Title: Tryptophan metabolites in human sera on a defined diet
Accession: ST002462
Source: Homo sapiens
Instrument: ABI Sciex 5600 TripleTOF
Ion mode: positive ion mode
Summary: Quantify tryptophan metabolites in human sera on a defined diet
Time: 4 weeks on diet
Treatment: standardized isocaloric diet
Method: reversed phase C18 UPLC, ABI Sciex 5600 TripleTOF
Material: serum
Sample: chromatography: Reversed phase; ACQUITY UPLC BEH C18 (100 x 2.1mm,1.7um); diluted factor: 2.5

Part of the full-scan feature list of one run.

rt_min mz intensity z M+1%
3.91 351.350 5.2e1 - -
3.91 139.053 4.2e1 - -
3.95 189.096 6.7e2 - -
3.95 231.148 6.0e2 - -
3.95 177.968 3.9e2 - -
3.95 128.080 2.8e2 - -
3.95 128.982 2.6e2 - -
3.95 146.076 2.2e2 - -
3.95 275.921 2.1e2 - -
3.95 262.889 2.0e2 - -
3.95 195.142 2.0e2 - -
3.95 179.127 2.0e2 - -
3.95 153.143 1.9e2 - -
3.95 146.949 1.7e2 - -
3.95 270.919 1.6e2 - -
3.95 263.172 1.6e2 - -
3.95 225.987 1.6e2 - -
3.95 153.080 1.5e2 - -
3.95 185.112 1.3e2 - -
3.95 293.887 1.2e2 - -
3.95 143.096 1.0e2 - -
3.95 115.063 9.6e1 - -
3.95 355.114 7.4e1 - -
3.95 157.005 7.4e1 - -
3.95 105.964 7.1e1 - -
3.95 84.952 6.9e1 - -
3.95 99.089 3.5e1 - -
3.99 268.998 6.4e1 - -
3.99 109.038 4.2e1 - -
4.03 114.101 6.2e2 - -
4.03 392.337 2.8e2 - -
4.03 239.171 2.4e2 - -
4.03 192.126 2.1e2 - -
4.03 303.920 2.1e2 - -
4.03 136.935 1.7e2 - -
4.03 217.885 1.1e2 - -
4.03 178.142 1.0e2 - -
4.03 195.972 9.4e1 - -
4.03 253.208 9.2e1 - -
4.07 170.136 2.3e2 - -
4.07 313.183 2.0e2 - -
4.07 182.101 1.5e2 - -
4.07 199.121 1.4e2 - -
4.07 111.974 9.1e1 - -
4.07 131.131 7.4e1 - -
4.10 95.093 9.5e2 - -
4.10 141.106 6.9e2 - -
4.10 105.079 6.8e2 - -
4.10 118.097 5.9e2 - -
4.10 259.050 5.2e2 - -
4.10 236.967 3.8e2 - -
4.10 125.071 3.1e2 - -
4.10 209.102 2.9e2 - -
4.10 133.079 2.8e2 - -
4.10 384.349 2.7e2 - -
4.10 166.104 2.6e2 - -
4.10 197.107 2.4e2 - -
4.10 225.283 2.3e2 - -
4.10 131.980 2.3e2 - -
4.10 341.135 2.2e2 - -
4.10 172.152 2.1e2 - -
4.10 234.120 2.1e2 - -
4.10 138.069 2.1e2 - -
4.10 129.066 2.0e2 - -
4.10 223.087 2.0e2 - -
4.10 130.098 2.0e2 - -
4.10 383.343 1.9e2 - -
4.10 191.957 1.8e2 - -
4.10 212.999 1.8e2 - -
4.10 194.104 1.7e2 - -
4.10 157.101 1.6e2 - -
4.10 215.113 1.6e2 - -
4.10 81.076 1.5e2 - -
4.10 124.052 1.4e2 - -
4.10 171.015 1.4e2 - -
4.10 355.152 1.3e2 - -
4.10 86.103 1.3e2 - -
4.10 142.101 1.3e2 - -
4.10 265.052 1.2e2 - -
4.10 279.194 1.2e2 - -
4.10 79.060 1.1e2 - -
4.10 202.129 1.1e2 - -
4.10 185.005 1.1e2 - -
4.10 290.895 9.3e1 - -
4.10 121.112 8.6e1 - -
4.10 97.074 8.5e1 - -
4.10 184.982 8.0e1 - -
4.10 143.950 7.0e1 - -
4.10 77.044 6.9e1 - -
4.14 137.074 5.0e2 - -
4.14 155.088 4.7e2 - -
4.14 87.051 2.4e2 - -
4.14 127.089 1.7e2 - -
4.14 111.054 1.4e2 - -
4.14 152.089 1.0e2 - -
4.14 70.070 4.5e1 - -
4.14 136.034 3.6e1 - -
4.18 173.097 4.4e2 - -
4.18 171.167 4.3e2 - -
4.18 113.045 1.7e2 - -
4.18 103.966 1.7e2 - -
4.18 108.090 1.6e2 - -
4.18 235.196 1.5e2 - -
4.18 225.144 1.2e2 - -
4.18 95.057 9.8e1 - -
4.18 212.905 9.8e1 - -
4.22 184.906 9.1e1 - -
4.22 177.074 6.0e1 - -
4.26 258.128 1.8e2 - -
4.26 243.912 1.8e2 - -
4.26 313.178 1.7e2 - -
4.26 195.137 1.4e2 - -
4.26 161.028 1.3e2 - -
4.26 118.949 1.2e2 - -
4.26 219.088 1.1e2 - -
4.26 259.917 8.6e1 - -
4.26 101.069 8.4e1 - -
4.26 127.971 7.9e1 - -
4.26 282.126 7.2e1 - -
4.26 186.004 5.2e1 - -
4.30 153.106 4.9e2 - -
4.30 211.118 2.7e2 - -
4.30 135.093 2.0e2 - -
4.30 132.015 5.6e1 - -
4.33 139.089 8.6e2 - -
4.33 128.119 5.5e2 - -
4.33 138.105 3.5e2 - -
4.33 305.195 3.0e2 - -
4.33 111.090 2.9e2 - -
4.33 138.001 7.7e1 - -
4.37 84.004 1.8e2 - -
4.37 79.006 5.9e1 - -
4.37 75.049 5.5e1 - -
4.41 186.078 8.2e2 - -
4.41 186.977 5.8e2 - -
4.41 143.973 4.8e2 - -
4.41 141.972 4.7e2 - -
4.41 371.366 4.2e2 - -
4.41 126.067 3.6e2 - -
4.41 203.075 2.8e2 - -
4.41 108.972 2.5e2 - -
4.41 193.144 2.4e2 - -
4.41 271.299 2.2e2 - -
4.41 153.143 2.1e2 - -
4.41 183.121 1.8e2 - -
4.41 135.130 1.8e2 - -
4.41 327.119 1.8e2 - -
4.41 133.042 1.7e2 - -
4.41 140.001 1.7e2 - -
4.41 358.249 1.6e2 - -
4.41 212.997 1.6e2 - -
4.41 81.945 1.5e2 - -
4.41 85.947 1.5e2 - -
4.41 132.078 1.4e2 - -
4.41 218.891 1.3e2 - -
4.41 115.097 1.3e2 - -
4.41 104.081 1.3e2 - -
4.41 115.950 1.3e2 - -
4.41 83.055 1.3e2 - -
4.41 166.103 1.3e2 - -
4.41 336.168 1.2e2 - -
4.41 197.934 1.2e2 - -
4.41 150.143 1.2e2 - -
4.41 160.979 1.2e2 - -
4.41 158.171 9.2e1 - -
4.41 98.068 8.6e1 - -
4.41 151.937 8.2e1 - -
4.41 242.283 7.6e1 - -
4.41 131.943 7.0e1 - -
4.41 83.946 5.1e1 - -
4.45 197.150 7.8e2 - -
4.45 115.974 5.5e2 - -
4.45 139.021 2.4e2 - -
4.45 201.030 2.0e2 - -
4.45 141.002 1.9e2 - -
4.45 101.972 1.8e2 - -
4.45 73.950 1.8e2 - -
4.45 130.098 1.1e2 - -
4.45 53.847 8.1e1 - -
4.45 161.112 6.2e1 - -
4.49 352.355 1.1e3 - -
4.49 98.969 8.6e2 - -
4.49 145.944 8.2e2 - -
4.49 195.934 8.1e2 - -
4.49 136.075 5.9e2 - -
4.49 137.110 5.9e2 - -
4.49 126.977 5.1e2 - -
4.49 114.982 4.7e2 - -
4.49 391.333 4.0e2 - -
4.49 149.107 3.9e2 - -
4.49 100.965 3.3e2 - -
4.49 279.127 3.3e2 - -
4.49 313.182 2.9e2 - -
4.49 94.973 2.8e2 - -
4.49 355.150 2.4e2 - -
4.49 172.996 2.4e2 - -
4.49 127.051 2.3e2 - -
4.49 155.097 2.0e2 - -
4.49 133.943 1.7e2 - -
4.49 119.097 1.7e2 - -
4.49 355.116 1.7e2 - -
4.49 100.939 1.6e2 - -
4.49 162.013 1.6e2 - -
4.49 90.954 1.6e2 - -
4.49 145.064 1.6e2 - -
4.49 160.114 1.4e2 - -
4.49 156.083 1.4e2 - -
4.49 91.513 1.3e2 - -
4.49 135.056 1.3e2 - -
4.49 113.116 1.3e2 - -
4.49 120.092 1.3e2 - -
4.49 99.053 1.3e2 - -
4.49 93.078 1.2e2 - -
4.49 372.150 1.2e2 - -
4.49 105.079 1.2e2 - -
4.49 171.097 1.2e2 - -
4.49 186.134 1.2e2 - -
4.49 113.070 1.2e2 - -
4.49 223.932 1.1e2 - -
4.49 215.995 1.1e2 - -
4.49 170.134 1.1e2 - -
4.49 170.097 1.1e2 - -
4.49 138.993 1.1e2 - -
4.49 111.127 1.0e2 - -
4.49 148.948 9.9e1 - -
4.49 144.995 9.8e1 - -
4.49 293.891 9.3e1 - -
4.49 111.970 9.1e1 - -
4.49 201.977 8.3e1 - -
4.49 168.084 8.2e1 - -
4.49 183.095 6.7e1 - -
4.49 147.057 5.5e1 - -
4.49 221.141 5.4e1 - -
4.53 125.107 8.1e2 - -
4.53 107.095 1.9e2 - -
4.53 255.262 6.9e1 - -
4.56 258.915 1.3e2 - -
4.56 227.154 9.5e1 - -
4.56 211.165 8.3e1 - -
4.60 180.118 9.0e2 - -
4.60 95.093 5.7e2 - -
4.60 141.105 5.3e2 - -
4.60 155.123 3.5e2 - -
4.60 99.957 7.0e1 - -
4.60 122.093 4.9e1 - -
4.64 265.057 1.7e2 - -
4.64 235.198 1.3e2 - -
4.64 293.887 1.0e2 - -
4.64 168.118 9.7e1 - -
4.64 143.093 9.2e1 - -
4.64 182.983 8.6e1 - -
4.64 119.968 4.5e1 - -
4.68 153.106 6.2e2 - -
4.68 171.120 4.6e2 - -
4.68 195.121 3.8e2 - -
4.68 253.135 3.2e2 - -
4.68 193.105 1.5e2 - -
4.68 214.137 8.6e1 - -
4.68 74.942 5.9e1 - -
4.76 199.124 9.9e1 - -
4.76 227.129 8.9e1 - -
4.76 184.906 5.1e1 - -
4.79 349.228 7.2e2 - -
4.79 371.146 4.7e2 1 16
4.79 209.102 4.0e2 - -
4.79 159.979 3.7e2 - -
4.79 203.074 3.4e2 - -
4.79 85.035 3.2e2 - -
4.79 220.137 3.1e2 - -
4.79 120.055 2.9e2 - -
4.79 109.076 2.6e2 - -
4.79 175.139 2.4e2 - -
4.79 358.245 1.8e2 - -
4.79 162.072 1.7e2 - -
4.79 351.349 1.7e2 - -
4.79 270.310 1.5e2 - -
4.79 147.128 1.4e2 - -
4.79 97.073 1.4e2 - -
4.79 225.984 1.3e2 - -
4.79 212.904 1.3e2 - -
4.79 245.883 1.2e2 - -
4.79 108.054 1.1e2 - -
4.79 102.022 9.7e1 - -
4.79 104.078 9.1e1 - -
4.79 75.951 9.0e1 - -
4.79 102.962 7.5e1 - -
4.79 145.000 7.1e1 - -
4.83 158.134 9.7e2 - -
4.83 144.117 5.3e2 - -
4.83 95.093 2.4e2 - -
4.83 234.009 1.7e2 - -
4.83 367.345 1.1e2 - -
4.83 146.948 8.4e1 - -
4.83 221.177 7.3e1 - -
4.83 165.079 4.2e1 - -
4.87 245.163 4.1e2 - -
4.87 126.971 1.4e2 - -
4.87 55.009 9.1e1 - -
4.87 147.966 8.7e1 - -
4.87 125.108 7.2e1 - -
4.87 225.937 7.0e1 - -
4.91 179.125 6.1e1 - -
4.95 130.062 7.7e2 - -
4.99 169.104 9.9e2 - -
4.99 151.090 6.0e2 - -
4.99 123.092 5.5e2 - -
4.99 121.075 6.2e1 - -
5.02 109.074 2.1e2 - -
5.02 163.957 1.1e2 - -
5.02 101.949 9.8e1 - -
5.02 223.126 9.7e1 - -
5.02 143.096 8.0e1 - -
5.02 185.947 7.9e1 - -
5.06 259.195 6.5e2 - -
5.06 319.210 3.2e2 - -
5.06 148.053 3.1e2 - -
5.06 158.133 2.8e2 - -
5.06 171.118 2.6e2 - -
5.06 146.075 1.8e2 - -
5.06 165.108 1.8e2 - -
5.06 139.089 1.7e2 - -
5.06 144.080 1.1e2 - -
5.06 185.136 1.0e2 - -
5.06 172.009 1.0e2 - -
5.10 111.054 3.1e2 - -
5.10 129.066 2.5e2 - -
5.10 113.118 1.9e2 - -
5.10 235.196 1.9e2 - -
5.10 101.068 1.8e2 - -
5.10 182.101 1.7e2 - -
5.10 271.294 1.7e2 - -
5.10 275.922 1.6e2 - -
5.10 128.083 1.4e2 - -
5.10 224.091 1.1e2 - -
5.10 91.512 7.3e1 - -
5.10 116.938 6.0e1 - -
5.10 131.942 3.6e1 - -
5.14 114.101 4.4e2 - -
5.14 391.333 3.1e2 - -
5.14 166.103 2.2e2 - -
5.14 172.116 1.0e2 - -
5.14 239.264 7.0e1 - -
5.18 167.102 5.4e2 - -
5.18 384.344 1.6e2 - -
5.18 193.140 1.3e2 - -
5.18 142.100 1.3e2 - -
5.18 132.976 1.2e2 - -
5.18 137.076 1.1e2 - -
5.18 277.249 7.2e1 - -
5.18 143.122 6.2e1 - -
5.18 136.125 5.9e1 - -
5.18 183.099 5.8e1 - -
5.22 194.097 5.2e2 - -
5.22 215.149 4.8e2 - -
5.22 243.161 3.1e2 - -
5.22 74.065 7.6e1 - -
5.22 163.130 5.0e1 - -
5.25 141.003 2.3e2 - -
5.25 125.978 1.9e2 - -
5.25 225.985 1.9e2 - -
5.25 127.051 1.8e2 - -
5.25 230.127 1.5e2 - -
5.25 182.981 1.4e2 - -
5.25 303.921 1.3e2 - -
5.25 381.328 1.3e2 - -
5.25 154.103 1.2e2 - -
5.25 98.068 1.1e2 - -
5.25 279.192 1.1e2 - -
5.25 208.119 1.1e2 - -
5.25 158.096 1.1e2 - -
5.25 184.904 9.1e1 - -
5.25 157.115 8.4e1 - -
5.25 209.963 8.3e1 - -
5.25 135.128 6.1e1 - -
5.25 81.943 5.6e1 - -
5.29 225.138 4.1e2 - -
5.29 272.065 2.7e2 - -
5.29 283.150 2.3e2 - -
5.29 119.097 1.5e2 - -
5.29 235.121 1.1e2 - -
5.29 197.146 9.7e1 - -
5.29 201.031 8.6e1 - -
5.29 179.126 7.8e1 - -
5.33 239.118 1.4e2 - -
5.33 351.346 1.3e2 - -
5.33 383.342 1.1e2 - -
5.33 200.095 8.4e1 - -
5.33 221.177 8.3e1 - -
5.33 197.114 5.3e1 - -
5.37 241.913 7.8e1 - -
5.37 153.074 7.3e1 - -
5.37 218.892 6.5e1 - -
5.37 173.150 6.0e1 - -
5.37 210.137 5.5e1 - -
5.37 185.005 5.1e1 - -
5.41 123.092 9.8e2 - -
5.41 141.105 6.0e2 - -
5.41 95.093 3.9e2 - -
5.41 142.102 2.0e2 - -
5.41 105.079 1.8e2 - -
